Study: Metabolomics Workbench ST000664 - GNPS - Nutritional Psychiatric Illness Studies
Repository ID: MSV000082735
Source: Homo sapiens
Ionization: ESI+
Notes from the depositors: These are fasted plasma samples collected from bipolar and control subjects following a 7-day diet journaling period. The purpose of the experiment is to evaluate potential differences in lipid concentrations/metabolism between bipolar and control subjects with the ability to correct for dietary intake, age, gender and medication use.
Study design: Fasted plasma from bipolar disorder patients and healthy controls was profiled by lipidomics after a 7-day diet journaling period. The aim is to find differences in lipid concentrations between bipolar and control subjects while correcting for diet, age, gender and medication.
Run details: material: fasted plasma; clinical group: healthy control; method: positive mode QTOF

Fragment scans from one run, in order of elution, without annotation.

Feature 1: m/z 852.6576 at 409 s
794.6038:100 852.6512:14 184.0724:13

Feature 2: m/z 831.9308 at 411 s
811.5986:100 810.5950:97 184.0736:48 812.6034:16 649.5144:15 773.5063:13 773.5882:9 772.5616:6 786.5945:5 185.0764:4 648.5682:3 627.5347:2

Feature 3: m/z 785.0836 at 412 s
184.0734:100 185.0763:10 783.5679:7 760.5926:6 782.5634:5 785.0734:3 124.9988:3 761.5665:2 761.5888:2 766.5988:2 86.0967:2 723.4785:2 186.0781:2 625.5173:2

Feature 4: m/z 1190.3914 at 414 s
808.5784:100 786.5940:85 1190.3779:25 810.5988:14 809.5786:12 787.5952:11 184.0736:6 749.5090:5 760.5878:5 811.5933:4 782.5670:3 625.5101:2 834.6045:2 833.5753:2

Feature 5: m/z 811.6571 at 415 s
184.0732:100 185.0759:37 809.0015:19 125.0001:9 184.9631:6 525.3694:4 86.0979:4 524.3666:3 184.8501:2 527.3290:2 166.0623:2 628.5347:2

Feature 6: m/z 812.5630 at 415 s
184.0735:100 185.0760:41 186.0777:16 810.0051:10 124.9996:4

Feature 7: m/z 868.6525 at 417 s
810.5988:100 868.6477:20 184.0736:11

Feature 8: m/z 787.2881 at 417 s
184.0732:100 185.0757:26 785.0798:13 125.0003:10 184.9631:6 86.0978:4 525.3709:3 524.3686:3 184.8504:3 604.5348:2 166.0627:2 784.0811:2 502.3303:1 503.3324:1

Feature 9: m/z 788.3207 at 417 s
184.0735:100 185.0762:43 186.0778:18 786.0784:11 125.0000:6 86.0978:3 525.3749:2 785.0843:2 526.3753:1

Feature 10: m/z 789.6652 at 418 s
184.0739:100 185.0767:48 186.0780:36 787.0771:10 187.0811:5 125.0001:3 786.6027:2

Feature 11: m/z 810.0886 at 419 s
184.0738:100 808.0002:5 750.5124:4 124.9995:3 808.5812:3 626.5164:3 786.6018:2 787.6006:2 524.3687:2 86.0971:2 810.0869:2 627.5305:1 751.5129:1

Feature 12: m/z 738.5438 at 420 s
738.5365:100 361.2711:42 378.2755:21 597.5204:12 484.2756:3 293.2822:2 203.1807:2 280.3005:2 452.3073:1 269.2308:1 720.5449:1 287.2376:1 434.3015:1 360.1291:1

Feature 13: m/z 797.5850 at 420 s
786.5982:100 184.0736:93 749.5099:16 787.6017:12 625.5139:11 185.0760:10 603.5358:3 738.5160:3 788.5965:2 124.9992:2 789.6074:2

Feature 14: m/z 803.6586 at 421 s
803.6569:100 184.0729:28 745.5907:26 786.5963:3 743.5698:2 451.3270:1 744.5861:1 785.6586:1 185.0770:1 787.6045:1 798.6072:1 797.6353:1 796.6111:1 124.9997:1

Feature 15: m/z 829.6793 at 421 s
829.6730:100 184.0722:26 771.6207:19 811.6562:2 465.3442:2 770.5906:1 827.0374:1 808.5802:1 826.9969:1

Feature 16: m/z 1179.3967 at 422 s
786.5975:100 787.5999:14 184.0733:5 808.5869:3 810.5869:2 809.5883:2 760.5901:2 762.5938:1 812.5875:1

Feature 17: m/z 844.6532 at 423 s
786.5970:100 844.6493:15 184.0736:12 784.0799:1

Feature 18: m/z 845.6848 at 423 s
787.6016:100 184.0739:11 786.6002:9 185.0768:2

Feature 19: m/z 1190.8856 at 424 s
1190.8735:100 786.6031:52 808.5807:40 787.6011:20 809.5868:17 812.6181:10 184.0735:6 775.6135:5 810.6099:5 774.6058:4 834.5966:4 760.5792:4 782.5388:4 812.5855:3

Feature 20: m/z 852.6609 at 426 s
794.6047:100 184.0739:14 793.5026:8 792.6076:3 834.5911:2 603.5427:2 792.5202:1

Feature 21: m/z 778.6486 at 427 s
720.5899:100 184.0730:16 637.5640:6 637.5405:6 768.5942:3 747.6033:3 722.5838:1 760.5786:1 185.0703:1 743.6028:1 746.6369:1 186.0806:1 387.2914:1

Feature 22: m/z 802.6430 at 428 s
744.5900:100 802.6318:90 184.0740:24 742.5731:3 185.0773:2 774.5890:2 742.1964:1 770.6073:1 769.5895:1 792.5792:1

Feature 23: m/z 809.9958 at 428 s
184.0731:100 750.5091:13 749.5017:5 626.5374:4 626.5089:4 125.0016:3 808.0056:3 786.6221:3 784.5858:2 775.5411:2 146.9810:2 787.6122:2 807.0933:2 782.5549:2

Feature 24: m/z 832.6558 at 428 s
774.5991:100 184.0730:18 773.5061:16 649.5171:12 812.6215:3 529.3487:3 507.3620:3 506.3608:2 814.6221:2 528.3334:2 630.5548:2 627.5251:1 813.6070:1 830.5789:1

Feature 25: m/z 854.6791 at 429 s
796.6190:100 184.0732:14

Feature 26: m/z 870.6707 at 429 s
812.6132:100 870.6664:14 184.0737:10 810.0095:1

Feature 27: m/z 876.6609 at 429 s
818.6023:100 876.6519:39 184.0733:11 812.6146:6 835.5934:2 816.6081:2 834.5966:1 775.5215:1 816.5240:1

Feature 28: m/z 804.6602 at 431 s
746.6044:100 804.6485:17 184.0732:15 253.0885:4 195.0369:2

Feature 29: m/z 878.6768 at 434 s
820.6191:100 878.6688:14 184.0731:10

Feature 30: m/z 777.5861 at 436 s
386.2767:100 385.2733:86 636.5417:46 392.2925:42 393.2947:36 759.5450:7 508.2818:5 184.0726:5 509.2884:4 294.3165:4 635.5415:3 308.3040:3 307.2978:3 762.6000:3

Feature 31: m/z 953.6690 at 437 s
759.6362:100 953.6630:18 184.0734:15

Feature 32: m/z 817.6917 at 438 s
759.6319:100 184.0737:30 759.5624:13 758.5738:2 807.6379:2 465.3378:2 799.6588:2 788.0962:1 758.5464:1 758.6001:1 185.0748:1 758.5140:1

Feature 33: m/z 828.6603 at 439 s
770.6047:100 828.6513:27 184.0726:15 769.4955:2 768.5223:2

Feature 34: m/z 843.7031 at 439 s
785.6503:100 184.0731:20 843.7006:16 785.5715:2

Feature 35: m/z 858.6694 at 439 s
800.6138:100 184.0727:10 799.5245:2 798.0441:2 828.6584:1 799.6518:1 799.4899:1 675.5180:1

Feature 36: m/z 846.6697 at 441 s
788.6141:100 846.6584:20 184.0744:12 786.0918:1

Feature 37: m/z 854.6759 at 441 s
796.6188:100 854.6666:16 184.0740:12

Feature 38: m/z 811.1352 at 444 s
184.0738:100 793.6570:8 809.0632:4 125.0004:3 751.5192:3 752.5275:2 627.5343:2 628.5338:1 86.0969:1 788.6243:1

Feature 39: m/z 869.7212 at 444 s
811.6664:100 184.0730:19 869.7139:12 811.5777:2

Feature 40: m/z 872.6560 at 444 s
872.6528:100 814.6287:62 184.0732:19 813.6823:1 813.6096:1

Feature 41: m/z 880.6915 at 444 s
822.6362:100 880.7018:19 184.0743:11

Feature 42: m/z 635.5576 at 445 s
600.5064:100 618.5159:51 338.2766:27 337.2740:24 340.2914:9 339.2915:8 336.2619:7 335.2581:6 599.5062:2 261.2227:2 262.2255:2 263.2375:2 617.5116:1 264.2432:1

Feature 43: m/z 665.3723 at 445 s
567.2622:100 665.3755:86 623.3254:83 511.2028:26 215.1431:16 417.1617:11 315.1352:11 271.2083:11 159.0799:9 630.5375:7 259.0748:7 361.0928:6 485.2803:6 297.1263:4

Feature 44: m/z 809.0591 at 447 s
184.0723:100 749.5613:92 625.5707:59 750.5599:26 748.5607:22 788.6157:15 624.5588:12 627.5183:10 809.0659:10 625.4954:10 185.0765:9 146.9827:8 750.4913:8 626.5944:8

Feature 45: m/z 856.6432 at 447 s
856.6409:100 798.6309:31 184.0733:13 797.5319:1 797.6229:1

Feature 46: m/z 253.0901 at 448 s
195.0372:100 116.9683:68 59.0631:40 253.0905:10 134.9782:6 88.9375:3 152.9890:2 114.9536:2

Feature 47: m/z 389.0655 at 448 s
195.0365:100 116.9681:32 371.0548:20 389.0667:7 134.9790:4 152.9912:2 329.0042:1 114.9541:1

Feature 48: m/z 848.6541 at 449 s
848.6508:100 184.0738:17 790.6229:15 789.6179:2 845.9391:1

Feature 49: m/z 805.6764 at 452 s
805.6714:100 184.0730:24 747.6050:8 796.6393:2 795.6345:2 746.6001:2 773.6496:1 664.5731:1 774.6573:1 788.6201:1 799.6623:1 622.4807:1 776.0980:1 746.4828:1

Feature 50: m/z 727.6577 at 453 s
59.0621:100 725.3163:54 691.6134:18 607.9486:16 612.5314:11 253.0954:11 510.3950:5 429.3601:5 412.3197:5

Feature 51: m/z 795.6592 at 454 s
736.5613:100 612.5662:59 184.0732:3 793.0724:2

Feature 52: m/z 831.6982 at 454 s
831.6923:100 773.6521:71 184.0737:32

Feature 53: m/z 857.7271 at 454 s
799.6613:100 184.0736:17 798.6290:2 797.6339:1

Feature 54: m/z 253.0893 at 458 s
195.0363:100 116.9684:68 59.0630:43 253.0891:12 134.9790:6 88.9373:2 152.9876:2 114.9527:2

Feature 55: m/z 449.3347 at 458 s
419.3132:100 410.2990:12 162.9458:11 419.8101:8 410.3227:7 59.0625:7 262.2534:7 222.0203:6 449.3329:6 195.0345:5 391.0605:3 255.0938:3 196.0412:2 116.9638:2

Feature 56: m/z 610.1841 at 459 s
610.1840:100 355.0711:68 575.5027:41 313.2751:20 337.2748:18 281.0520:14 221.0847:12 266.9996:12 339.2901:10 311.2585:9 400.9836:9 415.0363:6 577.1232:3 489.0543:3

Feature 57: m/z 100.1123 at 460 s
55.0574:100 83.0873:73 100.1143:55 53.0430:6 54.8907:1 83.1089:1 67.9912:1

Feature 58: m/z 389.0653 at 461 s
195.0362:100 116.9683:28 371.0543:21 389.0666:8 134.9781:4 152.9892:2 329.0092:1

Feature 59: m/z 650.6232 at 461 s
650.6158:100 59.0626:18 632.6262:7 632.6427:5 264.2657:5 369.3495:3 632.6003:2 265.2796:1

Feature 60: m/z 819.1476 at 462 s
761.5869:100 184.0740:55 760.5839:34 760.5617:25 760.6091:25 790.1162:22 813.7133:13 802.6863:13 622.6203:12 813.6507:9 801.6623:9 815.7374:9 814.7010:9 788.6804:9

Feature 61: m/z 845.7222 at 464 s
787.6646:100 184.0736:21 845.7191:14 769.6606:1

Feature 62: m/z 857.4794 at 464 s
799.6616:100 857.4819:17 184.0723:17 195.0365:11 813.6765:2 797.6162:1

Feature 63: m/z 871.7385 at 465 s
813.6810:100 184.0737:19 871.7361:12 795.6777:1 811.0781:1

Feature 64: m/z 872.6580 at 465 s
814.6854:100 184.0732:18 813.6829:9 185.0761:2 796.6735:1

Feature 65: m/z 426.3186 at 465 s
426.3209:100 417.3166:14 162.9460:13 264.2683:11 404.3192:4 118.9195:4 396.7974:4 222.0206:3 240.0284:3 86.0951:2 184.0728:2 383.1671:2 307.2127:1 180.9577:1

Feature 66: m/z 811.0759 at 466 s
751.5780:100 627.5863:63 184.0735:27 750.5810:22 626.5820:21 752.5934:12 787.6619:10 628.5833:4 786.6180:3 752.5591:3 808.0692:3 146.9816:2 652.6033:2 809.0305:2

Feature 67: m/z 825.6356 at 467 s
184.0737:100 766.5509:49 814.6890:44 813.6819:30 815.6843:26 777.6011:15 776.5877:13 185.0766:12 778.5870:9 653.6027:9 820.1604:8 820.6547:7 767.5691:6 819.6490:6

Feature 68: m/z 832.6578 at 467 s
774.6337:100 832.6613:92 184.0731:15 630.6160:4 612.6093:4 803.1223:3 803.6177:2 773.5001:2 691.5895:2 670.6354:2 766.5451:1 814.6849:1 386.2702:1 792.5597:1

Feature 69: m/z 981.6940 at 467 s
787.6657:100 981.6950:20 184.0734:14 787.5955:1

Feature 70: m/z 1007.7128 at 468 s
813.6817:100 1007.7119:21 184.0738:13

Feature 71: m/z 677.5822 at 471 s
677.5838:100 59.0627:30 579.5369:22 617.1594:2 195.0398:1 407.2505:1 675.4484:1 581.3229:1

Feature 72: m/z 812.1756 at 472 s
184.0728:100 809.6508:81 810.6538:70 787.6678:54 788.6702:49 750.5755:17 751.5796:16 776.5939:16 752.5822:15 777.5959:12 628.5863:11 626.5822:11 652.5941:10 753.5668:9

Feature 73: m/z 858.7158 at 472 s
800.6522:100 184.0728:11 386.2790:1 799.6565:1 840.6901:1

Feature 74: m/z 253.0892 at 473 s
195.0370:100 116.9684:69 59.0632:38 253.0886:9 134.9787:6 114.9530:3 88.9376:3 152.9880:2

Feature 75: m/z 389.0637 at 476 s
195.0363:100 116.9682:28 371.0538:22 389.0657:7 134.9780:4 152.9883:2 329.0072:2

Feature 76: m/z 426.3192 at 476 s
426.3198:100 417.3123:17 162.9470:12 262.2550:8 222.0199:3 184.0737:3 264.2645:3 118.9209:2 411.3082:2 180.9573:1 136.9323:1 86.0980:1 240.0262:1 222.0316:1

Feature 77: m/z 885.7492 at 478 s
827.6841:100 184.0738:12 826.6676:3 825.6790:2 786.5950:1

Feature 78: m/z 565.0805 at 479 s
371.0541:100 195.0354:25 329.0083:10 565.0785:10 310.9962:5 551.6399:3 353.0408:3 268.9500:3 116.9684:3 295.0050:2 551.6145:1

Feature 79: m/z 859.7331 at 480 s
801.6855:100 859.7303:22 184.0740:20 783.6783:1

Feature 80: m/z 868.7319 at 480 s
810.5992:100 184.0734:41 808.7112:8 808.6815:6 185.0750:4 808.5001:4 836.6572:4 792.6848:4 238.9990:3 808.5251:3 186.0785:3 838.6291:2 630.6002:2 809.6032:2

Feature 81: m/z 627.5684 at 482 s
627.5652:100 59.0628:43 617.5038:15 522.4588:6 609.6238:5 609.6005:4 313.2803:3 617.5451:3 578.5192:2 494.4079:2 339.2913:1 609.5781:1

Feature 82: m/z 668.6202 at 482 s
668.6185:100 100.1127:34 369.3568:26 608.4778:15 608.4495:5 295.2010:3 83.0877:3 633.5490:3 74.0621:3 313.2707:3 650.5942:2 249.2599:2 650.6214:1 189.1612:1

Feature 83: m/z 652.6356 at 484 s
652.6293:100 59.0631:13 634.6182:10 576.5765:7 617.5381:6 355.3209:6 337.2832:4 616.5739:3 635.3869:2 617.5700:2 650.5260:1 594.5818:1 355.2805:1 553.5391:1

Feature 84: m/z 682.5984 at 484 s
682.6037:100 88.0754:35 665.4622:20 609.3995:6 577.5826:6 553.3309:6 664.6285:5 552.3328:3 609.3724:3 497.2632:3 646.6155:3 664.6121:3 576.5705:3 496.2568:2

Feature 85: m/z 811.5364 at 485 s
617.5117:100 793.6729:54 811.5453:45 217.0182:44 631.6186:24 184.0734:16 262.2532:6 613.6121:6 752.5850:5 263.2561:4 615.6248:2 630.6079:2 628.5977:2 649.6222:2

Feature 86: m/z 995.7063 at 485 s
801.6832:100 995.7029:17 184.0728:13 401.2007:2

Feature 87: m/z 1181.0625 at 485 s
612.5565:100 577.5214:71 551.5001:68 586.5367:28 339.2896:25 313.2710:21 1181.0751:16 801.7035:7 595.5405:7 1163.8247:4 595.5196:4 824.6627:4 883.6509:4 369.3477:4

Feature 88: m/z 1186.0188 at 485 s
617.5103:100 1186.0131:49 591.4905:47 618.6310:1

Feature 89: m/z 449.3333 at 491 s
59.0623:100 449.3394:77 197.0341:59 195.0356:39 196.0401:36 255.0917:21 116.9682:19 419.8310:16 419.3098:16 419.3395:16 254.0893:16 386.3516:16 388.9817:12 162.9450:10

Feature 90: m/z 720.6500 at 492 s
720.6439:100 579.5304:75 100.1127:24 603.5924:14 660.4926:10 621.6007:9 184.0739:8 321.2134:3 262.2517:3 605.5563:3 83.0855:3 602.6043:2 718.2285:2 322.2027:2

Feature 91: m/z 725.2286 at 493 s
725.2207:100 621.0417:86 427.0095:39 643.5229:37 59.0625:20 643.5507:19 603.0298:15 665.0030:13 603.0451:9 542.4918:9 666.4589:7 445.0165:7 324.9039:5 445.0440:4
